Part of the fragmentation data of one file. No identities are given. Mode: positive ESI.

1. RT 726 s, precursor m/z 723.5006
|| Peak m/z || Relative ||
|| 721.4771 || 9 ||
|| 721.4898 || 11 ||
|| 721.5110 || 4 ||
|| 723.4947 || 22 ||
|| 723.5074 || 100 ||

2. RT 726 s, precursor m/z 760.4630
|| Peak m/z || Relative ||
|| 105.0331 || 21 ||
|| 105.0671 || 28 ||
|| 105.0687 || 15 ||
|| 105.0703 || 100 ||
|| 105.0719 || 19 ||
|| 131.0892 || 43 ||
|| 133.0870 || 34 ||
|| 133.0888 || 16 ||
|| 161.1185 || 23 ||
|| 165.1024 || 19 ||
|| 213.1436 || 15 ||
|| 225.1266 || 15 ||
|| 327.1932 || 17 ||
|| 593.3962 || 15 ||
|| 594.4052 || 20 ||
|| 751.4478 || 13 ||
|| 757.4855 || 13 ||
|| 758.4644 || 19 ||
|| 760.4547 || 30 ||
|| 760.4634 || 13 ||
|| 760.4677 || 72 ||
|| 760.4720 || 21 ||

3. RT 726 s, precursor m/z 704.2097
|| Peak m/z || Relative ||
|| 147.0670 || 30 ||
|| 149.0513 || 19 ||
|| 207.0395 || 15 ||
|| 355.0726 || 16 ||
|| 371.1000 || 16 ||
|| 371.1030 || 46 ||
|| 371.1061 || 100 ||
|| 371.1091 || 21 ||
|| 372.1022 || 28 ||
|| 372.1053 || 57 ||
|| 372.1083 || 17 ||
|| 372.1113 || 20 ||
|| 373.0966 || 46 ||
|| 373.1058 || 31 ||
|| 429.0893 || 41 ||
|| 445.1155 || 30 ||
|| 445.1189 || 21 ||
|| 445.1222 || 25 ||
|| 446.1163 || 22 ||
|| 446.1230 || 36 ||
|| 447.1282 || 15 ||
|| 702.2095 || 15 ||

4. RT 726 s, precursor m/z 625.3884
|| Peak m/z || Relative ||
|| 121.0658 || 24 ||
|| 543.0522 || 25 ||
|| 581.2866 || 22 ||
|| 607.3585 || 5 ||
|| 623.0916 || 21 ||
|| 623.3362 || 35 ||
|| 625.3895 || 100 ||
|| 625.3974 || 47 ||

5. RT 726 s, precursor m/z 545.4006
|| Peak m/z || Relative ||
|| 143.0039 || 15 ||
|| 146.1199 || 17 ||
|| 156.1429 || 13 ||
|| 213.1159 || 8 ||
|| 335.2661 || 14 ||
|| 360.2038 || 14 ||
|| 430.3013 || 9 ||
|| 467.4123 || 8 ||
|| 503.2642 || 14 ||
|| 509.3802 || 14 ||
|| 529.3341 || 9 ||
|| 529.3741 || 4 ||
|| 529.3777 || 9 ||
|| 530.3745 || 11 ||
|| 530.3963 || 8 ||
|| 545.4006 || 14 ||
|| 545.4042 || 100 ||
|| 545.4079 || 28 ||

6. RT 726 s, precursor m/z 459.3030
|| Peak m/z || Relative ||
|| 95.0514 || 29 ||
|| 100.1135 || 16 ||
|| 147.1225 || 19 ||
|| 159.0252 || 12 ||
|| 199.0372 || 19 ||
|| 291.1155 || 24 ||
|| 343.1328 || 10 ||
|| 347.1813 || 100 ||
|| 348.1802 || 11 ||
|| 393.2979 || 2 ||
|| 401.1718 || 6 ||
|| 403.2412 || 92 ||
|| 403.2571 || 20 ||
|| 404.2383 || 9 ||
|| 404.2510 || 16 ||
|| 405.2524 || 15 ||
|| 459.3063 || 48 ||

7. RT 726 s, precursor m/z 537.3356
|| Peak m/z || Relative ||
|| 115.9635 || 5 ||
|| 121.0693 || 7 ||
|| 127.0373 || 3 ||
|| 156.0777 || 8 ||
|| 179.1077 || 10 ||
|| 185.0804 || 8 ||
|| 283.1734 || 7 ||
|| 371.1609 || 7 ||
|| 371.1639 || 6 ||
|| 371.1700 || 6 ||
|| 387.2416 || 5 ||
|| 452.2116 || 11 ||
|| 459.0794 || 7 ||
|| 462.1351 || 5 ||
|| 503.2642 || 3 ||
|| 523.2762 || 7 ||
|| 535.3939 || 1 ||
|| 537.3373 || 37 ||
|| 537.3409 || 100 ||

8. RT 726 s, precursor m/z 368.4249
|| Peak m/z || Relative ||
|| 215.2088 || 4 ||
|| 368.4229 || 23 ||
|| 368.4259 || 86 ||
|| 368.4290 || 100 ||

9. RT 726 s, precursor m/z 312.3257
|| Peak m/z || Relative ||
|| 102.0918 || 8 ||
|| 115.0938 || 6 ||
|| 116.1082 || 11 ||
|| 116.1116 || 8 ||
|| 239.2378 || 6 ||
|| 312.3250 || 28 ||
|| 312.3278 || 100 ||

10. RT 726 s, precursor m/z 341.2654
|| Peak m/z || Relative ||
|| 301.0757 || 26 ||
|| 328.8360 || 9 ||
|| 341.2677 || 100 ||

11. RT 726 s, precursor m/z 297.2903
|| Peak m/z || Relative ||
|| 96.0911 || 37 ||
|| 187.2236 || 75 ||
|| 210.2236 || 100 ||
|| 247.2475 || 43 ||
|| 254.2842 || 90 ||
|| 297.2927 || 55 ||

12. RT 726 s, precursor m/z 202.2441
|| Peak m/z || Relative ||
|| 114.1278 || 7 ||
|| 115.1328 || 7 ||
|| 116.1456 || 52 ||
|| 117.1475 || 75 ||
|| 202.2449 || 100 ||

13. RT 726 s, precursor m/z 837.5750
|| Peak m/z || Relative ||
|| 101.0597 || 55 ||
|| 151.0684 || 47 ||
|| 199.1354 || 42 ||
|| 227.1680 || 32 ||
|| 235.1031 || 84 ||
|| 297.1020 || 66 ||
|| 384.1041 || 42 ||
|| 389.2968 || 56 ||
|| 417.7734 || 8 ||
|| 593.3962 || 100 ||
|| 596.3871 || 16 ||
|| 669.4438 || 28 ||
|| 778.5897 || 34 ||
|| 822.5015 || 44 ||
|| 835.5280 || 70 ||
|| 835.5371 || 33 ||
|| 835.6147 || 48 ||
|| 835.6605 || 53 ||
|| 836.0442 || 8 ||
|| 837.5802 || 76 ||

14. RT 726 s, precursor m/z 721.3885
|| Peak m/z || Relative ||
|| 102.0662 || 9 ||
|| 102.0710 || 8 ||
|| 105.0719 || 6 ||
|| 106.0738 || 7 ||
|| 131.0711 || 10 ||
|| 133.0888 || 11 ||
|| 142.0606 || 11 ||
|| 173.1185 || 8 ||
|| 239.1303 || 5 ||
|| 274.1388 || 7 ||
|| 351.9114 || 11 ||
|| 355.2334 || 6 ||
|| 377.1612 || 8 ||
|| 603.3267 || 6 ||
|| 649.4181 || 11 ||
|| 719.1741 || 8 ||
|| 719.4369 || 9 ||
|| 719.4581 || 9 ||
|| 721.3837 || 16 ||
|| 721.3879 || 47 ||
|| 721.3922 || 100 ||
|| 721.3965 || 80 ||

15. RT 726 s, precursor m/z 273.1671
|| Peak m/z || Relative ||
|| 98.9217 || 3 ||
|| 174.9321 || 1 ||
|| 236.0952 || 7 ||
|| 242.1332 || 7 ||
|| 273.1664 || 63 ||
|| 273.1690 || 100 ||

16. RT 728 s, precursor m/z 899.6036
|| Peak m/z || Relative ||
|| 99.0270 || 36 ||
|| 110.1253 || 37 ||
|| 133.0870 || 40 ||
|| 199.1331 || 22 ||
|| 213.1113 || 20 ||
|| 439.3830 || 35 ||
|| 441.2997 || 21 ||
|| 479.3529 || 48 ||
|| 523.3738 || 28 ||
|| 533.3848 || 21 ||
|| 541.0875 || 23 ||
|| 602.2287 || 33 ||
|| 625.3618 || 23 ||
|| 647.3016 || 18 ||
|| 729.5815 || 36 ||
|| 735.5009 || 15 ||
|| 735.5052 || 34 ||
|| 862.6259 || 27 ||
|| 897.5786 || 27 ||
|| 897.5928 || 29 ||
|| 899.6108 || 100 ||
|| 899.6155 || 55 ||

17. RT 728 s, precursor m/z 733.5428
|| Peak m/z || Relative ||
|| 125.0980 || 7 ||
|| 133.0870 || 7 ||
|| 215.1300 || 5 ||
|| 526.4222 || 5 ||
|| 731.5463 || 5 ||
|| 731.6019 || 4 ||
|| 733.5437 || 100 ||
|| 733.5522 || 41 ||

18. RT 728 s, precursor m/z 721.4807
|| Peak m/z || Relative ||
|| 98.1061 || 3 ||
|| 125.0980 || 2 ||
|| 125.1015 || 2 ||
|| 153.0952 || 2 ||
|| 171.1034 || 2 ||
|| 172.1053 || 3 ||
|| 211.0998 || 2 ||
|| 217.1815 || 3 ||
|| 303.0807 || 2 ||
|| 357.2258 || 2 ||
|| 398.2336 || 2 ||
|| 437.2160 || 2 ||
|| 514.4071 || 4 ||
|| 603.4315 || 2 ||
|| 641.5730 || 2 ||
|| 661.3401 || 2 ||
|| 684.5128 || 2 ||
|| 719.4750 || 2 ||
|| 719.5132 || 2 ||
|| 721.4813 || 41 ||
|| 721.4856 || 42 ||
|| 721.4898 || 100 ||

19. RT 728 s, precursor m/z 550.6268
|| Peak m/z || Relative ||
|| 549.6232 || 5 ||
|| 550.5239 || 4 ||
|| 550.6314 || 100 ||
|| 550.6388 || 50 ||
|| 550.7093 || 4 ||
|| 550.7612 || 1 ||

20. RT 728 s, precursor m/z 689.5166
|| Peak m/z || Relative ||
|| 121.1023 || 2 ||
|| 126.1004 || 5 ||
|| 143.0738 || 1 ||
|| 215.1253 || 2 ||
|| 227.1346 || 4 ||
|| 445.1422 || 1 ||
|| 481.3618 || 1 ||
|| 483.3748 || 2 ||
|| 483.3782 || 1 ||
|| 484.3793 || 2 ||
|| 508.1469 || 1 ||
|| 599.4282 || 2 ||
|| 653.4595 || 1 ||
|| 653.4676 || 2 ||
|| 653.4716 || 3 ||
|| 654.4617 || 2 ||
|| 655.4728 || 2 ||
|| 689.5121 || 15 ||
|| 689.5163 || 33 ||
|| 689.5204 || 89 ||
|| 689.5246 || 100 ||

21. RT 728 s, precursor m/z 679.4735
|| Peak m/z || Relative ||
|| 227.2061 || 17 ||
|| 402.1884 || 11 ||
|| 564.5121 || 18 ||
|| 565.3046 || 5 ||
|| 663.4631 || 9 ||
|| 677.4651 || 8 ||
|| 677.4693 || 6 ||
|| 677.5104 || 24 ||
|| 677.5228 || 13 ||
|| 679.4697 || 14 ||
|| 679.4739 || 38 ||
|| 679.4780 || 100 ||
|| 679.4821 || 58 ||

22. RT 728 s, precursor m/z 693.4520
|| Peak m/z || Relative ||
|| 99.0506 || 39 ||
|| 503.3209 || 8 ||
|| 576.2645 || 18 ||
|| 677.4570 || 30 ||
|| 691.5303 || 48 ||
|| 693.4515 || 100 ||

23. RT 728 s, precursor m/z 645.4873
|| Peak m/z || Relative ||
|| 185.0804 || 7 ||
|| 231.1413 || 8 ||
|| 467.3132 || 1 ||
|| 512.4127 || 6 ||
|| 565.4136 || 6 ||
|| 626.4807 || 6 ||
|| 629.4388 || 6 ||
|| 643.4957 || 5 ||
|| 643.5479 || 2 ||
|| 645.4896 || 59 ||
|| 645.4936 || 100 ||

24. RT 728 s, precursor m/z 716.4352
|| Peak m/z || Relative ||
|| 105.0703 || 48 ||
|| 105.0719 || 100 ||
|| 133.0851 || 10 ||
|| 133.0870 || 18 ||
|| 133.0888 || 9 ||
|| 145.1035 || 10 ||
|| 147.0823 || 8 ||
|| 147.0842 || 16 ||
|| 163.0802 || 8 ||
|| 177.1105 || 10 ||
|| 199.1376 || 8 ||
|| 225.1266 || 8 ||
|| 227.1275 || 8 ||
|| 681.3535 || 8 ||
|| 699.4150 || 16 ||
|| 699.4192 || 8 ||
|| 700.4100 || 8 ||
|| 714.7946 || 8 ||
|| 716.4306 || 17 ||
|| 716.4348 || 16 ||
|| 716.4391 || 81 ||
|| 716.4433 || 24 ||

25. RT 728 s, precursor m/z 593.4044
|| Peak m/z || Relative ||
|| 97.1022 || 5 ||
|| 97.1038 || 8 ||
|| 171.1054 || 10 ||
|| 211.0975 || 9 ||
|| 383.3302 || 6 ||
|| 451.3383 || 6 ||
|| 478.4019 || 1 ||
|| 574.3845 || 3 ||
|| 591.4346 || 6 ||
|| 593.3962 || 16 ||
|| 593.4000 || 35 ||
|| 593.4039 || 100 ||
|| 593.4077 || 23 ||
|| 593.4116 || 54 ||

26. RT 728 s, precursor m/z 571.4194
|| Peak m/z || Relative ||
|| 109.1028 || 27 ||
|| 111.1159 || 41 ||
|| 117.0928 || 28 ||
|| 135.0044 || 22 ||
|| 180.1497 || 26 ||
|| 216.2347 || 37 ||
|| 226.9799 || 22 ||
|| 265.1658 || 23 ||
|| 304.2482 || 23 ||
|| 372.2455 || 24 ||
|| 385.1857 || 24 ||
|| 413.2733 || 23 ||
|| 420.0957 || 25 ||
|| 442.2994 || 21 ||
|| 482.3538 || 29 ||
|| 493.3869 || 25 ||
|| 513.3503 || 40 ||
|| 553.4309 || 25 ||
|| 569.4074 || 21 ||
|| 571.4191 || 100 ||
|| 571.4229 || 44 ||
|| 571.4266 || 48 ||

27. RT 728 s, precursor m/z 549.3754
|| Peak m/z || Relative ||
|| 95.0868 || 13 ||
|| 111.0443 || 9 ||
|| 117.0740 || 13 ||
|| 130.1590 || 2 ||
|| 169.0282 || 9 ||
|| 274.9532 || 12 ||
|| 297.2927 || 3 ||
|| 399.3128 || 12 ||
|| 451.3484 || 13 ||
|| 461.3270 || 9 ||
|| 509.1270 || 8 ||
|| 531.2737 || 3 ||
|| 531.4777 || 4 ||
|| 534.4291 || 8 ||
|| 547.3989 || 8 ||
|| 549.3713 || 27 ||
|| 549.3787 || 63 ||
|| 549.3824 || 100 ||

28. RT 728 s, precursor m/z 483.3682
|| Peak m/z || Relative ||
|| 97.1022 || 23 ||
|| 102.1301 || 26 ||
|| 125.0980 || 18 ||
|| 128.1100 || 31 ||
|| 166.0948 || 28 ||
|| 170.1147 || 19 ||
|| 312.3026 || 10 ||
|| 355.2245 || 29 ||
|| 437.4407 || 21 ||
|| 441.2963 || 52 ||
|| 441.2997 || 100 ||
|| 442.3028 || 19 ||
|| 443.1473 || 8 ||
|| 466.4049 || 13 ||
|| 481.4242 || 24 ||
|| 481.4588 || 25 ||
|| 483.3643 || 19 ||
|| 483.3678 || 23 ||
|| 483.3748 || 56 ||

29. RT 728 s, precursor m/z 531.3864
|| Peak m/z || Relative ||
|| 133.0870 || 10 ||
|| 133.0888 || 10 ||
|| 150.0988 || 14 ||
|| 199.1331 || 12 ||
|| 211.1366 || 13 ||
|| 320.0946 || 14 ||
|| 377.3085 || 9 ||
|| 403.2349 || 13 ||
|| 413.3055 || 11 ||
|| 435.3610 || 12 ||
|| 435.3775 || 9 ||
|| 515.3358 || 14 ||
|| 515.3573 || 18 ||
|| 515.3609 || 19 ||
|| 515.3645 || 24 ||
|| 515.3716 || 15 ||
|| 516.3623 || 17 ||
|| 516.3658 || 14 ||
|| 531.3830 || 24 ||
|| 531.3867 || 58 ||
|| 531.3903 || 100 ||
|| 531.3939 || 40 ||

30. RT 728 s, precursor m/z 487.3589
|| Peak m/z || Relative ||
|| 127.1513 || 31 ||
|| 284.1901 || 37 ||
|| 341.2736 || 13 ||
|| 359.1399 || 5 ||
|| 359.2057 || 22 ||
|| 368.1894 || 41 ||
|| 406.2042 || 11 ||
|| 428.1438 || 27 ||
|| 429.2890 || 16 ||
|| 429.2988 || 37 ||
|| 429.3021 || 34 ||
|| 471.3323 || 25 ||
|| 471.3769 || 5 ||
|| 487.3610 || 100 ||
|| 487.3645 || 35 ||

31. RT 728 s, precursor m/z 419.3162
|| Peak m/z || Relative ||
|| 119.0831 || 7 ||
|| 119.0882 || 6 ||
|| 121.0293 || 14 ||
|| 127.1460 || 5 ||
|| 127.1496 || 36 ||
|| 127.1531 || 8 ||
|| 128.1512 || 14 ||
|| 149.0224 || 40 ||
|| 149.0243 || 35 ||
|| 149.0263 || 100 ||
|| 149.0282 || 17 ||
|| 150.0272 || 11 ||
|| 150.0292 || 8 ||
|| 151.0335 || 6 ||
|| 167.0330 || 11 ||
|| 167.0350 || 5 ||
|| 191.1446 || 11 ||
|| 293.1737 || 9 ||
|| 293.1764 || 24 ||
|| 293.1791 || 6 ||
|| 304.1738 || 6 ||
|| 361.1101 || 5 ||

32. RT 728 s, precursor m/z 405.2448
|| Peak m/z || Relative ||
|| 119.0848 || 7 ||
|| 119.0865 || 9 ||
|| 119.0882 || 6 ||
|| 119.0900 || 4 ||
|| 119.0917 || 4 ||
|| 119.0934 || 5 ||
|| 121.0293 || 6 ||
|| 134.0952 || 3 ||
|| 195.1063 || 4 ||
|| 196.0787 || 4 ||
|| 196.1163 || 7 ||
|| 390.2108 || 4 ||
|| 390.2202 || 7 ||
|| 390.2233 || 32 ||
|| 390.2264 || 27 ||
|| 390.2296 || 14 ||
|| 391.2229 || 6 ||
|| 391.2260 || 4 ||
|| 391.2291 || 3 ||
|| 391.2323 || 3 ||
|| 405.2461 || 56 ||
|| 405.2492 || 100 ||

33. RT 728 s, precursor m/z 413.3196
|| Peak m/z || Relative ||
|| 130.1608 || 53 ||
|| 134.0934 || 27 ||
|| 273.0306 || 30 ||
|| 342.2230 || 13 ||
|| 371.1670 || 56 ||
|| 372.1784 || 9 ||
|| 381.3218 || 5 ||
|| 413.3215 || 100 ||

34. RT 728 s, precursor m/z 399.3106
|| Peak m/z || Relative ||
|| 131.0855 || 8 ||
|| 209.1230 || 6 ||
|| 215.1416 || 8 ||
|| 225.0460 || 11 ||
|| 271.1460 || 7 ||
|| 271.1512 || 11 ||
|| 324.2927 || 7 ||
|| 335.2429 || 5 ||
|| 357.1422 || 12 ||
|| 358.1613 || 9 ||
|| 359.1429 || 8 ||
|| 381.3094 || 8 ||
|| 381.3187 || 5 ||
|| 383.2715 || 10 ||
|| 383.2776 || 18 ||
|| 383.2838 || 4 ||
|| 384.2869 || 4 ||
|| 399.3065 || 28 ||
|| 399.3097 || 66 ||
|| 399.3128 || 100 ||
|| 399.3160 || 32 ||

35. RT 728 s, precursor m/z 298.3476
|| Peak m/z || Relative ||
|| 97.1006 || 5 ||
|| 97.1038 || 6 ||
|| 100.1135 || 6 ||
|| 121.0866 || 6 ||
|| 186.2238 || 7 ||
|| 186.2259 || 4 ||
|| 240.2337 || 5 ||
|| 256.2636 || 5 ||
|| 256.2738 || 6 ||
|| 257.2715 || 4 ||
|| 258.2736 || 5 ||
|| 282.2806 || 1 ||
|| 298.3481 || 100 ||
|| 298.3509 || 66 ||

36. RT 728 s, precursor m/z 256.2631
|| Peak m/z || Relative ||
|| 100.0771 || 15 ||
|| 256.2636 || 100 ||

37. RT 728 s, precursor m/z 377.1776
|| Peak m/z || Relative ||
|| 111.0426 || 13 ||
|| 161.0223 || 5 ||
|| 180.9715 || 16 ||
|| 198.8678 || 15 ||
|| 200.8629 || 14 ||
|| 202.8588 || 6 ||
|| 223.8907 || 13 ||
|| 258.8174 || 14 ||
|| 315.9408 || 6 ||
|| 377.1734 || 19 ||
|| 377.1796 || 100 ||
|| 377.1826 || 42 ||

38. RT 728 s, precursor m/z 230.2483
|| Peak m/z || Relative ||
|| 229.2784 || 6 ||
|| 230.2461 || 24 ||
|| 230.2485 || 28 ||
|| 230.2509 || 100 ||
|| 230.2557 || 14 ||

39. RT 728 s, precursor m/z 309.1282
|| Peak m/z || Relative ||
|| 137.0613 || 6 ||
|| 179.1098 || 6 ||
|| 201.0802 || 14 ||
|| 216.1835 || 8 ||
|| 225.9478 || 10 ||
|| 237.1647 || 9 ||
|| 296.0951 || 14 ||
|| 309.1272 || 32 ||
|| 309.1327 || 100 ||

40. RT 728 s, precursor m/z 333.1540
|| Peak m/z || Relative ||
|| 259.1149 || 21 ||
|| 333.1514 || 23 ||
|| 333.1543 || 100 ||
|| 333.1572 || 35 ||

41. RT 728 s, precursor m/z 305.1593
|| Peak m/z || Relative ||
|| 138.9064 || 6 ||
|| 184.8913 || 8 ||
|| 201.0914 || 7 ||
|| 244.1784 || 11 ||
|| 305.1558 || 13 ||
|| 305.1585 || 34 ||
|| 305.1613 || 100 ||

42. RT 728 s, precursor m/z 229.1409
|| Peak m/z || Relative ||
|| 112.0173 || 6 ||
|| 115.0565 || 9 ||
|| 229.1420 || 33 ||
|| 229.1444 || 100 ||

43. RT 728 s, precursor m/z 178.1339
|| Peak m/z || Relative ||
|| 104.0539 || 14 ||
|| 108.0835 || 15 ||
|| 108.8999 || 2 ||
|| 109.0764 || 19 ||
|| 115.0565 || 8 ||
|| 117.0740 || 11 ||
|| 121.1040 || 20 ||
|| 133.0815 || 11 ||
|| 134.0769 || 8 ||
|| 135.0962 || 17 ||
|| 178.1340 || 41 ||
|| 178.1361 || 100 ||

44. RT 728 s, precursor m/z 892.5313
|| Peak m/z || Relative ||
|| 105.0719 || 14 ||
|| 105.0735 || 56 ||
|| 133.0851 || 81 ||
|| 133.0888 || 56 ||
|| 177.1147 || 25 ||
|| 181.1076 || 12 ||
|| 336.2245 || 23 ||
|| 411.2231 || 29 ||
|| 724.4684 || 21 ||
|| 767.4562 || 15 ||
|| 778.5808 || 16 ||
|| 825.4091 || 18 ||
|| 892.5341 || 14 ||
|| 892.5388 || 19 ||
|| 892.5435 || 100 ||

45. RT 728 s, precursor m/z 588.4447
|| Peak m/z || Relative ||
|| 95.0884 || 48 ||
|| 97.1022 || 66 ||
|| 110.1071 || 40 ||
|| 111.1176 || 40 ||
|| 123.1192 || 34 ||
|| 125.0980 || 42 ||
|| 153.0932 || 71 ||
|| 227.1346 || 48 ||
|| 315.1857 || 65 ||
|| 316.1880 || 43 ||
|| 383.3086 || 39 ||
|| 383.3178 || 100 ||
|| 383.3210 || 81 ||
|| 483.3678 || 42 ||
|| 483.3713 || 79 ||
|| 483.3748 || 34 ||
|| 483.4130 || 42 ||
|| 484.3724 || 37 ||
|| 484.3759 || 50 ||
|| 553.4086 || 55 ||
|| 554.4202 || 45 ||
|| 588.4523 || 49 ||

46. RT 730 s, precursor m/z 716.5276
|| Peak m/z || Relative ||
|| 97.1038 || 50 ||
|| 125.0962 || 28 ||
|| 135.1201 || 20 ||
|| 199.1264 || 20 ||
|| 227.1251 || 32 ||
|| 227.1322 || 30 ||
|| 322.2101 || 20 ||
|| 397.2219 || 63 ||
|| 397.2251 || 34 ||
|| 397.2282 || 42 ||
|| 398.2304 || 19 ||
|| 415.2321 || 45 ||
|| 415.2353 || 100 ||
|| 425.2581 || 20 ||
|| 511.4008 || 41 ||
|| 511.4044 || 18 ||
|| 681.4938 || 33 ||
|| 681.5020 || 52 ||
|| 681.5062 || 30 ||
|| 699.5070 || 24 ||
|| 716.5321 || 37 ||
|| 716.5364 || 49 ||

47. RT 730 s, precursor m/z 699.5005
|| Peak m/z || Relative ||
|| 95.0868 || 34 ||
|| 97.1038 || 34 ||
|| 125.0998 || 79 ||
|| 153.0913 || 31 ||
|| 171.1013 || 53 ||
|| 171.1034 || 34 ||
|| 227.1346 || 32 ||
|| 313.2780 || 29 ||
|| 383.2158 || 31 ||
|| 397.2251 || 58 ||
|| 397.2314 || 31 ||
|| 397.2408 || 47 ||
|| 398.2273 || 31 ||
|| 398.2304 || 92 ||
|| 414.2151 || 30 ||
|| 415.2353 || 100 ||
|| 453.2876 || 32 ||
|| 483.3713 || 32 ||
|| 511.3973 || 42 ||
|| 511.4223 || 29 ||
|| 682.4966 || 41 ||
|| 699.4986 || 29 ||

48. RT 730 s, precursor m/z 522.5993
|| Peak m/z || Relative ||
|| 521.8674 || 2 ||
|| 522.5174 || 7 ||
|| 522.5933 || 13 ||
|| 522.5969 || 66 ||
|| 522.6005 || 100 ||
|| 522.6041 || 77 ||

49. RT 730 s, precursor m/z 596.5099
|| Peak m/z || Relative ||
|| 97.1022 || 7 ||
|| 97.1069 || 6 ||
|| 127.1460 || 7 ||
|| 133.0851 || 6 ||
|| 133.0870 || 18 ||
|| 327.2047 || 7 ||
|| 341.3437 || 9 ||
|| 341.3495 || 8 ||
|| 385.3750 || 7 ||
|| 579.4783 || 13 ||
|| 579.4821 || 53 ||
|| 579.4859 || 51 ||
|| 579.4897 || 8 ||
|| 579.4935 || 8 ||
|| 580.4868 || 12 ||
|| 580.4944 || 28 ||
|| 581.4847 || 7 ||
|| 581.4885 || 8 ||
|| 596.5068 || 43 ||
|| 596.5106 || 45 ||
|| 596.5145 || 100 ||
|| 596.5183 || 28 ||

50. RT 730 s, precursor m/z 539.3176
|| Peak m/z || Relative ||
|| 103.0552 || 6 ||
|| 119.0796 || 6 ||
|| 119.0900 || 6 ||
|| 120.0975 || 7 ||
|| 420.2350 || 5 ||
|| 421.2431 || 100 ||
|| 422.2491 || 27 ||
|| 423.2466 || 6 ||

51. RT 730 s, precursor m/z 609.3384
|| Peak m/z || Relative ||
|| 207.1077 || 1 ||
|| 300.8070 || 1 ||
|| 417.1018 || 1 ||
|| 441.1237 || 1 ||
|| 609.3386 || 46 ||
|| 609.3424 || 100 ||
|| 609.3463 || 18 ||

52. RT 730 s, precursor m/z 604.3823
|| Peak m/z || Relative ||
|| 97.1022 || 15 ||
|| 121.0675 || 26 ||
|| 125.0962 || 10 ||
|| 139.0760 || 10 ||
|| 163.0761 || 28 ||
|| 163.0862 || 20 ||
|| 177.1315 || 100 ||
|| 178.1340 || 18 ||
|| 189.0921 || 10 ||
|| 207.1055 || 30 ||
|| 219.1374 || 14 ||
|| 263.1650 || 35 ||
|| 263.1701 || 49 ||
|| 264.1632 || 11 ||
|| 264.1734 || 9 ||
|| 265.1709 || 9 ||
|| 339.6961 || 11 ||
|| 475.2274 || 21 ||
|| 476.2372 || 19 ||
|| 531.2956 || 19 ||
|| 531.3102 || 13 ||
|| 604.3868 || 80 ||

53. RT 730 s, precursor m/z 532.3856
|| Peak m/z || Relative ||
|| 118.0798 || 14 ||
|| 121.0675 || 16 ||
|| 121.1040 || 23 ||
|| 177.1273 || 18 ||
|| 235.1322 || 11 ||
|| 253.1967 || 16 ||
|| 367.1955 || 10 ||
|| 386.1851 || 15 ||
|| 403.2381 || 18 ||
|| 403.2412 || 7 ||
|| 435.3610 || 14 ||
|| 435.3775 || 6 ||
|| 491.2306 || 13 ||
|| 515.3609 || 26 ||
|| 515.3645 || 9 ||
|| 515.3681 || 16 ||
|| 516.3623 || 14 ||
|| 516.3658 || 15 ||
|| 530.2871 || 8 ||
|| 532.3779 || 42 ||
|| 532.3889 || 56 ||
|| 532.3925 || 100 ||

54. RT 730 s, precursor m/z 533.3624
|| Peak m/z || Relative ||
|| 177.0936 || 8 ||
|| 208.1050 || 12 ||
|| 208.1073 || 13 ||
|| 287.2352 || 12 ||
|| 497.2838 || 3 ||
|| 499.2839 || 2 ||
|| 531.3648 || 8 ||
|| 533.3629 || 33 ||
|| 533.3665 || 49 ||
|| 533.3702 || 100 ||

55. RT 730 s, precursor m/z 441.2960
|| Peak m/z || Relative ||
|| 104.0023 || 9 ||
|| 111.0443 || 8 ||
|| 153.0952 || 5 ||
|| 254.2514 || 12 ||
|| 315.1520 || 4 ||
|| 315.1604 || 9 ||
|| 358.2061 || 6 ||
|| 385.1857 || 5 ||
|| 387.2914 || 8 ||
|| 401.1559 || 7 ||
|| 422.3790 || 8 ||
|| 441.2963 || 23 ||
|| 441.2997 || 100 ||

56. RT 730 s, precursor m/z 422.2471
|| Peak m/z || Relative ||
|| 97.0617 || 6 ||
|| 119.0848 || 41 ||
|| 119.0865 || 100 ||
|| 119.0882 || 35 ||
|| 119.0900 || 32 ||
|| 120.0906 || 6 ||
|| 121.0310 || 6 ||
|| 150.0543 || 6 ||
|| 151.0354 || 7 ||
|| 243.1375 || 4 ||
|| 304.1711 || 11 ||
|| 304.1738 || 13 ||
|| 304.1766 || 3 ||
|| 341.1977 || 2 ||
|| 405.3733 || 7 ||
|| 407.2240 || 6 ||
|| 422.2459 || 30 ||
|| 422.2491 || 34 ||
|| 422.2524 || 83 ||

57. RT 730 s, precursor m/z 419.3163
|| Peak m/z || Relative ||
|| 119.0865 || 27 ||
|| 121.0275 || 5 ||
|| 127.1478 || 23 ||
|| 149.0224 || 43 ||
|| 149.0243 || 100 ||
|| 149.0263 || 90 ||
|| 149.0282 || 16 ||
|| 149.0301 || 28 ||
|| 150.0311 || 7 ||
|| 150.0330 || 14 ||
|| 167.0350 || 30 ||
|| 167.0371 || 13 ||
|| 293.1927 || 9 ||
|| 406.2233 || 13 ||

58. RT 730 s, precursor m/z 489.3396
|| Peak m/z || Relative ||
|| 306.2859 || 8 ||
|| 315.1885 || 4 ||
|| 319.1369 || 6 ||
|| 407.1379 || 2 ||
|| 409.2003 || 4 ||
|| 409.2035 || 6 ||
|| 430.1898 || 6 ||
|| 489.3341 || 13 ||
|| 489.3376 || 68 ||
|| 489.3411 || 100 ||
|| 489.3446 || 47 ||

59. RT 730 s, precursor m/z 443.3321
|| Peak m/z || Relative ||
|| 98.9846 || 16 ||
|| 142.9396 || 12 ||
|| 219.0672 || 17 ||
|| 299.1812 || 28 ||
|| 316.1880 || 11 ||
|| 321.2634 || 14 ||
|| 399.2149 || 17 ||
|| 399.2528 || 6 ||
|| 443.3303 || 32 ||
|| 443.3369 || 100 ||

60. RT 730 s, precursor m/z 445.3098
|| Peak m/z || Relative ||
|| 97.0679 || 5 ||
|| 337.2278 || 5 ||
|| 368.2197 || 5 ||
|| 385.1051 || 4 ||
|| 399.2560 || 2 ||
|| 400.1659 || 4 ||
|| 445.3123 || 25 ||
|| 445.3156 || 100 ||

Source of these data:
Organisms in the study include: Penicillium atramentosum, Vibrio cholerae O1 biovar El Tor
Instrument: timsTOF fleX
Preparation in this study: LC-TIMS-MS/MS and MALDI-TIMS-qTOF imaging on a timsTOF fleX; samples at 1 mg/mL in methanol.
Method: timsTOF fleX
Dataset: TIMSCONVERT Raw Data LC-TIMS-MS/MS MALDI-TIMS-qTOF-DD MAALDI-TIMS-qTOF-IMS
MassIVE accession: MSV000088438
